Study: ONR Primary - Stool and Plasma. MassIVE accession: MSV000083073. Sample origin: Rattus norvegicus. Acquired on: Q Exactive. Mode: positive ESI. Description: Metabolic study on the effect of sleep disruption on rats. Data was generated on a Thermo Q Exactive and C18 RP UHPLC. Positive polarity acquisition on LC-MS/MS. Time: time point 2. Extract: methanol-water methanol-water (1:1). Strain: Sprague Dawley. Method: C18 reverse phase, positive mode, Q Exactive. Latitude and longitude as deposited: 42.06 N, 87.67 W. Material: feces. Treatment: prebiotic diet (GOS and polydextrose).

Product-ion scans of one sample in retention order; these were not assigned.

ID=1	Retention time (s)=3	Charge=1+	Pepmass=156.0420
ProductMz,Relative
55.9350,20
72.9377,399
73.9379,21
74.0970,143
90.9482,179
98.0442,16
108.9586,48
113.9639,628
114.9664,47
115.9641,38
130.0630,88
131.0826,20
131.9744,419
132.9768,24
133.9744,34
156.0420,1000

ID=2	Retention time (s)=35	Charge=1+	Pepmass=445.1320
ProductMz,Relative
54.0107,42
66.8801,46
70.0658,129
84.0812,99
107.1037,56
173.1289,109
276.7309,61
388.0642,66
445.1305,1000

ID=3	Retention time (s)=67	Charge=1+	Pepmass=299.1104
ProductMz,Relative
54.0513,53
55.9829,48
84.0814,138
86.0972,99
88.0892,68
129.1027,75
163.0781,61
210.0855,67
269.8979,68
299.1110,1000

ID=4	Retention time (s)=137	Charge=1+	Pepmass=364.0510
ProductMz,Relative
70.0658,579
72.0815,342
86.0967,412
120.0800,243
150.0916,269
230.0090,242
305.1551,657
316.0460,280
364.0511,1000

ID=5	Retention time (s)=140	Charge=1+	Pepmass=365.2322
ProductMz,Relative
60.0451,104
70.0658,130
72.0815,194
84.0813,90
86.0969,130
107.0860,80
119.0856,68
129.1024,85
131.0856,55
138.0546,62
143.0858,52
149.0967,52
157.1332,75
171.1149,58
173.0962,73
274.7150,51
293.1882,63
311.1999,118
365.2319,1000

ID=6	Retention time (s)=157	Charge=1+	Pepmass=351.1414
ProductMz,Relative
70.0660,84
72.0814,103
84.0814,55
86.0970,122
116.1073,55
129.1026,91
179.0534,51
336.0916,55
351.1412,1000

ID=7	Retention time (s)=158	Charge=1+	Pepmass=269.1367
ProductMz,Relative
81.0707,31
86.0972,30
93.8849,29
101.0239,29
105.0701,45
114.0671,33
114.1362,30
116.9556,34
143.1898,33
145.1007,40
164.0250,38
181.1016,33
195.1171,29
250.1447,34
251.1788,57
269.1359,1000

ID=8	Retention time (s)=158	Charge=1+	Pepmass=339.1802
ProductMz,Relative
70.0659,67
75.0271,36
84.0813,99
84.9047,40
86.0970,127
112.0510,56
120.0811,104
129.1024,70
154.0831,38
162.1065,36
167.0700,69
197.1304,46
225.1213,115
231.1788,51
236.1198,38
321.1675,66
339.1774,1000

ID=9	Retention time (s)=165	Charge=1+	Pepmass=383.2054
ProductMz,Relative
68.8916,36
70.0657,129
72.0815,67
84.0814,81
86.0970,71
107.0853,48
120.0807,43
129.1018,60
139.0503,93
149.1884,44
365.1958,76
383.2070,1000

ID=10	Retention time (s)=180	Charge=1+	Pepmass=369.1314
ProductMz,Relative
70.0658,111
81.9626,102
84.0812,170
86.0968,153
88.9955,103
95.0859,115
295.9364,115
351.1786,158
369.1295,1000

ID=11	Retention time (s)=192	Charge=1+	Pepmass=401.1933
ProductMz,Relative
51.0222,417
70.0661,591
72.0815,467
81.0704,556
84.0815,872
86.0968,791
95.0859,626
131.1369,615
169.9610,505
176.2013,539
215.7460,541
280.9969,557
365.8839,524
383.2036,1000

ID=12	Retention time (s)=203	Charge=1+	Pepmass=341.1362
ProductMz,Relative
69.0706,29
81.0704,30
83.0861,43
86.0973,28
95.0862,32
107.0854,25
109.1014,30
119.0863,30
123.0803,29
126.0918,58
148.0738,60
165.0751,34
216.0999,56
247.7708,27
341.1363,1000

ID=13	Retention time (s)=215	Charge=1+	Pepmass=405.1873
ProductMz,Relative
50.9228,29
105.0705,47
107.0857,51
121.1008,53
369.2438,82
387.1759,105
387.2553,65
393.3556,49
405.1836,1000

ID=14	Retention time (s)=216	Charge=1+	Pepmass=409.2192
ProductMz,Relative
70.9781,79
77.0856,67
78.9940,60
81.9569,65
84.0813,81
97.0758,67
109.1012,86
117.9685,63
118.1378,78
227.1436,77
391.2102,232
409.2197,1000

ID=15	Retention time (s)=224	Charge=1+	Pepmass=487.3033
ProductMz,Relative
69.0704,62
100.9202,58
140.0681,89
180.1028,104
487.3041,1000

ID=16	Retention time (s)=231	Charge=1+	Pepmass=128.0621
ProductMz,Relative
55.0550,92
71.0499,54
81.0705,81
82.0657,112
83.0499,51
83.0865,42
84.0815,46
86.9647,53
128.0621,1000

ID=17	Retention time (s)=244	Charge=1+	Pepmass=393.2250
ProductMz,Relative
64.8934,42
81.0706,78
109.1016,60
131.0855,52
159.1159,56
162.0988,48
173.1325,55
209.1319,89
290.2022,58
357.2060,59
375.2153,74
393.2282,1000

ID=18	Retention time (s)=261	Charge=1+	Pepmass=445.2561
ProductMz,Relative
67.0551,41
69.0706,61
75.0268,109
81.0705,85
91.9018,45
92.0534,79
93.0700,55
95.0860,132
105.0701,79
107.0858,90
109.1015,69
119.0859,48
121.1016,70
133.1010,90
135.1168,68
143.0845,40
145.1015,63
147.1170,112
153.0546,73
159.1167,74
161.1326,46
173.1324,51
175.1134,42
176.0817,41
189.1631,48
209.1324,42
211.1479,43
239.1810,36
241.1571,39
296.3338,45
299.0211,36
427.2879,88
445.2541,1000

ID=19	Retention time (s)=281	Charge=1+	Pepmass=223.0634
ProductMz,Relative
56.9657,244
81.0703,250
95.0498,141
95.0860,207
107.0862,237
109.1019,143
117.0697,118
119.0497,190
121.0650,121
121.1010,126
133.1019,149
151.8598,108
176.0734,119
181.1017,162
189.0852,126
205.1584,140
214.1112,233
223.0625,1000

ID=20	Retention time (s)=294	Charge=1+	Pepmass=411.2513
ProductMz,Relative
67.0547,52
81.0704,120
93.0702,79
95.0859,130
107.0855,129
109.1015,102
121.1013,77
123.1173,75
131.0850,55
133.1009,141
137.0356,53
143.0854,68
145.1015,94
149.0946,59
159.1165,83
169.1015,101
171.1167,83
183.1167,85
195.1167,61
197.1331,58
203.9818,67
225.1622,56
329.2080,53
365.2859,57
393.2760,123
411.2487,1000

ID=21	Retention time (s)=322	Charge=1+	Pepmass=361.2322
ProductMz,Relative
53.9073,12
67.0548,13
69.0706,13
81.0704,21
83.0861,21
93.8650,14
95.0860,29
105.0699,16
109.1014,21
119.0856,29
133.1016,17
135.1169,21
161.1324,16
195.1167,16
216.1830,18
335.8340,19
337.2033,20
343.2203,15
343.2642,29
361.2324,1000

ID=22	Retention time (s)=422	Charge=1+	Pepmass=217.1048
ProductMz,Relative
80.9483,107
132.1712,57
157.0263,95
217.1047,1000

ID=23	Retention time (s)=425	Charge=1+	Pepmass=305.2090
ProductMz,Relative
57.0504,53
90.9771,80
135.8327,57
201.7691,72
305.2091,1000

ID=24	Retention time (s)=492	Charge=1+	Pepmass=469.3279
ProductMz,Relative
63.9842,46
66.9410,52
187.0365,205
469.3261,1000

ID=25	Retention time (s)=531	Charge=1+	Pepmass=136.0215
ProductMz,Relative
94.9002,52
95.0604,65
107.0861,58
109.0763,107
136.0214,1000

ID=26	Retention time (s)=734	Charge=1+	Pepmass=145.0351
ProductMz,Relative
62.9298,25
84.9602,140
97.0080,81
102.9705,34
104.0089,22
121.9663,132
122.0194,1000
140.0297,21
145.0352,49
